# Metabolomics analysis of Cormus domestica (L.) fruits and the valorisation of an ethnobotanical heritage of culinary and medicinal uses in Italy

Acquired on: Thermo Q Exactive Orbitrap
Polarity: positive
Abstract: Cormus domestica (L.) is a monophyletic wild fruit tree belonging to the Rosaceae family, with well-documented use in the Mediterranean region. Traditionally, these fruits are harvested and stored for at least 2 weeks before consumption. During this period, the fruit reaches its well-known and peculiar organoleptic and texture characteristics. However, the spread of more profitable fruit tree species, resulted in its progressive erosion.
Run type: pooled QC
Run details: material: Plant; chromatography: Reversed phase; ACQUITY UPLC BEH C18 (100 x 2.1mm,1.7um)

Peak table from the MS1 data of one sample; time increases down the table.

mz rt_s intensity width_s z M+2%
325.1254 334 1.2e6 4 - -
143.0336 334 1.3e6 6 - -
135.1166 335 8.6e6 3 1 -
153.1271 335 3.0e6 4 1 -
239.1249 335 2.5e6 3 - -
243.0756 335 1.4e6 3 - -
129.0908 335 1.3e6 4 - -
271.1513 335 2.0e6 4 1 -
249.1094 336 2.2e6 4 1 -
211.0936 336 1.9e6 4 - -
235.0937 336 1.1e6 4 - -
415.1934 336 1.4e6 4 - -
343.1724 336 1.3e6 7 - -
257.1719 337 1.6e6 3 - -
273.0754 337 1.3e6 3 - -
435.1281 337 1.4e6 3 1 -
457.1100 337 1.2e6 3 - -
118.9788 337 5.1e6 187 - -
437.1438 337 2.4e6 3 1 -
173.9847 337 1.8e6 23 - -
263.1251 337 1.6e6 5 - -
336.2013 337 1.6e6 4 1 -
459.1257 337 1.5e6 3 1 -
364.2325 337 1.1e6 6 - -
286.2010 337 1.1e6 4 - -
295.1514 338 6.3e6 3 1 -
395.1672 338 5.4e6 3 1 -
341.1567 338 4.6e6 7 1 -
318.2272 338 2.5e6 3 1 -
339.7672 338 1.4e6 3 2 -
115.0388 338 1.3e6 7 - -
143.0336 338 1.2e6 5 - -
255.1588 338 1.6e6 3 - -
169.1221 339 9.7e6 3 1 -
277.1408 339 1.6e6 3 - -
332.2580 339 1.3e6 3 1 -
161.0595 339 1.2e6 15 - -
133.1010 339 1.2e6 4 - -
193.1223 339 1.1e6 3 - -
93.0697 339 1.1e6 3 - -
229.0745 339 5.1e6 3 1 -
352.2326 339 3.1e6 4 1 -
324.2014 339 2.6e6 3 1 -
487.2144 339 2.4e6 4 1 -
253.0409 339 2.0e6 3 - -
511.1692 339 1.6e6 3 1 -
207.1588 339 1.5e6 10 - -
245.0469 339 1.2e6 3 - -
345.1306 339 1.1e6 5 - -
255.0378 339 1.1e6 3 - -
325.1619 339 1.0e6 20 - -
83.0854 340 2.6e6 4 - -
195.0989 340 6.8e6 3 1 -
416.3053 340 3.3e6 3 2 -
405.3143 340 3.2e6 3 2 -
265.1520 341 7.4e6 3 1 -
243.1701 341 5.0e6 3 1 -
143.0336 341 1.2e6 2 - -
129.1272 341 2.5e6 3 - -
111.1167 341 2.4e6 3 - -
309.1905 341 2.3e6 3 1 -
147.1377 341 1.5e6 3 - -
507.2044 341 1.3e6 3 1 34
103.0752 341 1.2e6 79 - -
488.2696 341 1.1e6 3 1 -
229.1407 342 6.1e6 11 1 -
255.0986 342 1.1e6 3 - -
213.1456 342 3.6e6 4 1 -
415.1934 342 8.0e6 3 1 -
173.1534 342 1.6e6 4 - -
115.0388 342 1.3e6 20 - -
143.0336 342 1.3e6 5 - -
332.2580 342 1.2e6 3 - -
315.6870 342 1.2e6 2 2 -
608.3845 342 1.2e6 2 - -
410.2381 342 1.1e6 3 - -
257.1719 342 1.0e6 3 - -
231.1588 343 3.0e6 3 1 -
461.1776 343 1.5e6 3 1 -
181.0829 343 1.5e6 6 - -
371.1672 344 3.2e6 7 1 -
292.2268 345 4.5e6 3 1 -
249.1094 345 3.0e6 4 1 -
227.1275 345 2.5e6 4 - -
209.1144 345 7.6e6 3 1 -
373.3168 345 2.7e6 3 1 -
318.2272 345 2.9e6 3 1 -
295.1514 346 8.7e6 3 1 -
267.1200 346 2.5e6 4 1 -
540.2435 346 1.0e6 3 - -
545.1987 346 3.0e6 3 1 -
345.1692 346 1.2e6 3 - -
221.1172 346 1.2e6 3 - -
331.1535 346 1.2e6 3 - -
187.1326 346 2.4e6 4 - -
99.0803 346 2.2e6 4 - -
173.1170 346 2.0e6 4 - -
197.0780 346 1.6e6 7 - -
155.1064 347 4.3e6 4 1 -
127.1115 347 3.8e6 4 1 -
419.0943 347 2.3e6 3 1 -
147.0438 347 1.4e6 4 - -
627.2406 347 1.1e6 3 1 -
262.2010 347 3.8e6 3 1 -
431.1671 347 1.7e6 3 1 -
241.1043 347 9.0e6 3 1 -
360.2554 347 7.1e6 3 2 -
219.1224 347 3.8e6 3 1 -
697.5216 347 3.0e6 3 1 11
401.2142 347 2.5e6 3 1 -
173.0809 347 2.0e6 2 - -
201.1120 347 1.9e6 3 - -
127.0752 347 1.3e6 8 - -
155.0701 347 1.0e6 4 - -
355.1723 347 5.7e6 4 1 -
163.0751 347 2.9e6 3 - -
131.0490 347 1.8e6 3 - -
397.1252 347 1.4e6 3 1 -
719.5035 347 1.1e6 3 1 -
350.2173 348 1.2e6 4 - -
517.2251 348 4.9e6 4 1 -
153.1272 348 4.7e6 4 1 -
512.2697 348 2.2e6 3 1 -
323.1462 348 2.2e6 4 1 -
343.1724 348 1.3e6 4 - -
211.1303 348 2.4e6 2 - -
145.1221 349 3.6e6 3 1 -
171.1377 349 1.8e6 3 - -
233.1144 349 1.8e6 6 - -
267.1564 349 1.1e6 4 - -
417.1175 349 2.5e6 3 1 -
167.1040 350 1.5e6 3 - -
253.1043 350 4.4e6 3 1 -
276.1803 350 1.2e6 3 - -
273.1669 351 3.8e6 9 1 -
251.1850 351 1.4e6 9 - -
237.1456 351 1.2e6 3 - -
281.1720 351 2.6e6 3 1 -
311.1462 351 1.7e6 3 - -
313.1618 351 5.9e6 2 1 -
471.0892 351 2.8e6 3 1 -
208.1904 351 1.6e6 5 - -
107.0701 351 1.5e6 7 - -
163.1326 352 7.9e6 5 1 -
337.6999 352 1.3e6 3 2 -
216.1591 352 2.8e6 3 1 -
449.1062 353 2.6e6 3 1 -
604.3825 353 1.5e6 3 1 -
294.7017 353 1.1e6 2 2 -
302.6907 354 7.1e6 3 2 -
611.4849 354 7.0e6 3 1 7
583.4536 354 4.7e6 3 1 -
294.7085 354 2.4e6 3 2 -
173.9847 354 1.8e6 10 - -
314.6735 354 1.7e6 3 2 -
177.0544 354 1.5e6 3 - -
310.6766 354 1.4e6 3 - -
207.0986 354 1.2e6 7 - -
143.0335 354 1.1e6 2 - -
225.1483 354 1.1e6 4 - -
289.0704 354 1.1e6 3 - -
318.1908 355 1.1e6 3 - -
255.1588 355 1.1e6 3 - -
295.1514 355 5.5e6 3 1 -
275.0911 355 5.3e6 3 1 -
127.1115 355 2.8e6 3 - -
459.1257 355 2.7e6 3 1 -
318.2272 355 1.5e6 3 1 -
211.1303 355 1.2e6 3 - -
257.1355 355 2.5e6 7 1 -
299.1464 355 1.9e6 3 1 -
396.3091 355 1.4e6 3 2 -
225.1092 355 1.3e6 3 - -
239.1250 356 5.8e6 3 1 -
289.1643 356 3.8e6 3 1 -
332.2580 356 1.5e6 3 1 -
143.0336 356 1.2e6 5 - -
262.2010 356 1.1e6 3 - -
441.1727 356 1.0e6 3 - -
473.1988 356 2.7e6 3 1 -
321.1306 356 1.4e6 3 1 -
627.2406 356 1.0e6 3 1 -
107.0854 356 5.1e6 11 1 -
461.8562 356 1.9e6 3 2 -
169.1221 357 4.5e6 11 - -
151.1115 357 4.3e6 10 1 -
472.8472 357 2.3e6 3 2 -
329.1567 357 7.0e6 4 1 -
183.0778 357 1.5e6 5 - -
352.2325 357 1.2e6 3 - -
129.1271 358 2.8e6 3 1 -
111.1166 358 2.8e6 3 - -
161.0958 358 1.5e6 6 - -
309.1904 358 1.2e6 3 - -
297.1305 358 1.2e6 4 - -
147.1377 358 1.0e6 3 - -
309.1669 358 1.6e6 4 - -
179.1067 358 1.0e6 26 - -
281.1720 358 2.3e6 3 1 -
172.2057 359 5.6e6 5 1 -
463.2143 359 2.5e6 3 1 -
253.1406 360 2.6e6 4 1 -
359.7129 360 1.5e6 2 2 -
617.1469 360 1.3e6 3 1 -
362.1906 360 1.1e6 2 2 -
171.1489 360 8.4e6 3 1 -
353.1566 360 3.5e6 3 1 -
595.1651 360 1.5e6 3 1 -
403.1934 360 1.3e6 5 1 -
193.1308 361 2.0e6 3 - -
213.1594 361 1.7e6 3 - -
323.1461 361 2.8e6 4 1 -
346.2219 361 1.1e6 4 - -
149.0231 361 1.1e6 5 - -
317.0651 362 4.0e6 4 1 -
242.2838 362 3.5e6 3 1 -
481.1675 362 2.0e6 3 1 -
140.0679 362 1.1e6 9 - -
397.1828 362 3.4e6 3 1 -
441.1726 363 1.3e6 3 - -
345.1516 363 3.3e6 3 1 -
351.2500 363 2.4e6 3 2 -
267.1199 363 1.5e6 5 - -
340.1963 363 1.4e6 3 - -
679.5110 363 1.0e6 2 1 -
340.2591 363 4.8e6 3 2 -
427.7883 363 2.0e6 3 2 -
428.3352 363 1.2e6 2 2 -
355.1723 364 2.3e6 3 1 -
429.1726 364 1.4e6 3 1 -
810.6056 364 2.1e6 3 1 -
143.0336 364 1.2e6 7 - -
227.1275 364 3.2e6 3 1 -
397.2192 364 1.8e6 3 1 -
832.5874 364 1.5e6 3 1 -
353.1931 364 1.2e6 4 - -
153.1272 365 4.2e6 4 1 -
393.1426 365 3.8e6 3 1 -
311.1463 365 2.8e6 3 1 -
343.1725 365 1.2e6 5 - -
326.2170 365 7.8e6 3 1 -
309.1905 365 6.7e6 3 1 -
147.1377 365 6.2e6 3 1 -
145.1221 365 6.0e6 3 1 -
109.1011 365 5.6e6 4 1 -
211.1298 365 5.4e6 3 1 -
639.3556 365 3.2e6 3 1 -
171.1377 365 2.7e6 3 1 -
347.1463 365 2.1e6 3 1 -
482.2590 365 1.7e6 3 1 -
127.1116 365 1.5e6 4 - -
417.1092 365 1.3e6 3 - -
181.1221 365 8.7e6 3 1 -
487.2144 365 7.3e6 3 1 -
260.1854 365 6.3e6 3 1 -
329.1568 365 5.7e6 3 1 14
281.1721 365 2.3e6 3 1 -
553.2614 366 1.2e6 3 1 -
115.0752 366 3.7e6 4 - -
177.0883 366 3.3e6 3 1 -
97.0647 366 2.3e6 4 - -
137.0959 366 2.0e6 5 - -
381.1879 366 1.9e6 7 - -
727.3717 366 1.4e6 2 1 -
487.1935 366 4.5e6 3 1 -
115.0388 366 1.7e6 5 - -
295.1022 366 1.0e6 3 - -
481.1587 367 2.2e6 3 1 -
399.1985 367 3.1e6 4 1 -
381.7261 367 1.4e6 2 2 -
253.1043 368 7.4e6 3 1 -
235.1301 368 6.7e6 3 1 -
195.1377 368 4.4e6 3 - -
276.1803 368 2.9e6 3 1 -
258.2061 368 2.8e6 3 1 -
230.1748 368 2.4e6 3 - -
401.2143 368 2.3e6 4 1 -
248.1489 368 2.1e6 3 - -
143.0335 368 1.1e6 1 - -
137.1323 368 1.2e6 5 - -
369.1880 368 1.1e6 11 - -
357.1879 369 2.8e6 5 1 -
529.3891 369 1.7e6 3 2 -
518.3983 369 1.3e6 3 2 -
540.3801 370 1.4e6 3 2 -
452.8508 370 1.3e6 2 2 -
90.9765 370 1.1e6 12 - -
143.0335 370 1.0e6 2 - -
487.2143 370 1.9e6 3 1 -
129.0908 371 2.7e6 4 - -
403.2298 371 3.1e6 3 1 -
173.9847 371 1.9e6 19 - -
387.1985 371 1.3e6 4 - -
381.2478 371 1.3e6 3 1 -
235.1302 372 9.1e6 3 1 -
195.1377 372 5.8e6 3 1 -
258.2061 372 4.2e6 3 1 -
213.1483 372 3.9e6 3 1 -
230.1748 372 3.0e6 3 1 -
267.1200 372 2.8e6 4 1 -
325.1618 372 2.1e6 11 - -
493.1335 372 1.6e6 3 1 -
397.2192 372 1.2e6 3 - -
253.1406 372 2.9e6 8 1 -
167.1065 372 2.5e6 8 1 -
143.0336 372 1.2e6 10 - -
311.1462 372 4.9e6 4 1 -
235.1536 372 1.2e6 3 - -
252.1802 372 1.1e6 3 - -
257.1356 373 4.8e6 3 1 -
323.1462 373 2.4e6 4 1 -
334.2220 373 1.5e6 4 1 -
195.0986 373 1.5e6 4 - -
279.1565 373 1.4e6 10 1 -
211.0937 373 7.6e6 4 1 -
191.1428 374 2.4e6 11 1 -
217.1431 374 2.4e6 4 1 -
203.1275 374 1.3e6 4 - -
463.3249 374 7.5e6 3 1 4
441.3430 374 4.1e6 3 1 -
229.1406 374 1.8e6 4 - -
403.7393 374 1.1e6 2 2 -
287.1463 375 3.9e6 3 1 -
401.2142 375 2.1e6 4 1 -
337.1618 375 1.5e6 4 - -
169.0857 376 3.2e6 4 1 -
249.1095 376 3.2e6 3 1 -
350.2170 376 2.9e6 3 1 -
251.1250 376 2.4e6 8 1 -
378.2359 376 2.0e6 2 - -
371.1463 376 1.7e6 2 - -
356.2538 376 1.3e6 3 - -
378.2483 376 1.2e6 2 - -
135.1166 376 3.0e6 3 1 -
487.2144 376 2.3e6 3 1 -
473.3393 377 5.6e6 2 2 -
417.1727 377 2.7e6 3 1 -
171.1377 377 1.8e6 3 - -
395.1908 377 1.7e6 3 - -
197.1141 377 1.2e6 2 - -
407.7918 377 2.5e6 2 2 -
79.0752 377 1.4e6 6 - -
209.1142 377 1.3e6 3 - -
377.1802 377 1.0e6 4 - -
396.8010 378 6.9e6 3 2 -
396.2349 378 1.7e6 5 - -
724.5690 378 4.1e6 5 1 -
77.9412 378 2.9e6 2 - -
696.5376 378 7.9e6 3 1 10
77.9427 378 4.4e6 3 - -
75.5000 378 4.3e6 2 - -
75.4989 378 3.1e6 3 - -
360.2356 378 2.9e6 4 2 -
698.4851 378 2.5e6 3 2 -
331.2535 378 1.7e6 3 - -
78.0542 378 1.7e6 4 - -
78.0528 378 1.2e6 4 - -
375.2411 378 1.1e6 3 2 -
372.2138 378 4.9e6 3 2 -
368.2189 378 4.0e6 3 2 -
306.2425 378 3.8e6 3 1 -
77.9415 378 3.6e6 4 - -
366.7140 378 3.4e6 3 - -
717.4667 378 3.4e6 3 1 16
373.2135 378 3.2e6 3 2 -
114.0912 378 2.5e6 3 - -
382.7281 378 2.4e6 3 2 -
85.0636 378 2.3e6 3 - -
75.6117 378 1.5e6 3 - -
371.2150 379 8.4e6 3 2 -
367.2184 379 6.6e6 3 2 -
370.7162 379 2.4e6 3 - -
369.2161 379 1.8e6 3 2 -
159.1166 379 3.7e6 4 1 -
769.4801 379 1.3e6 3 1 -
227.1276 379 2.8e6 4 1 -
195.1019 379 1.8e6 2 - -
235.0938 380 9.4e6 3 1 -
213.1118 380 7.7e6 3 1 -
167.1039 380 3.0e6 3 - -
393.2260 380 1.6e6 4 - -
230.1385 380 4.8e6 3 1 -
217.1196 380 1.9e6 5 - -
167.1066 380 1.8e6 5 - -
177.1271 380 2.9e6 6 - -
425.7522 381 1.1e6 2 2 -
127.1115 381 1.3e6 4 - -
197.1143 381 1.1e6 3 - -
311.1461 382 2.8e6 4 1 -
173.9846 382 1.9e6 2 - -
195.0985 382 1.5e6 4 - -
441.1725 382 5.8e6 3 1 -
325.2271 382 5.6e6 3 1 -
281.1720 382 2.4e6 3 1 -
332.2580 382 1.5e6 3 1 -
233.1143 382 1.3e6 3 - -
295.1513 382 6.2e6 3 1 -
436.2171 382 4.3e6 3 1 -
211.1329 382 1.6e6 3 - -
318.2271 382 1.1e6 3 - -
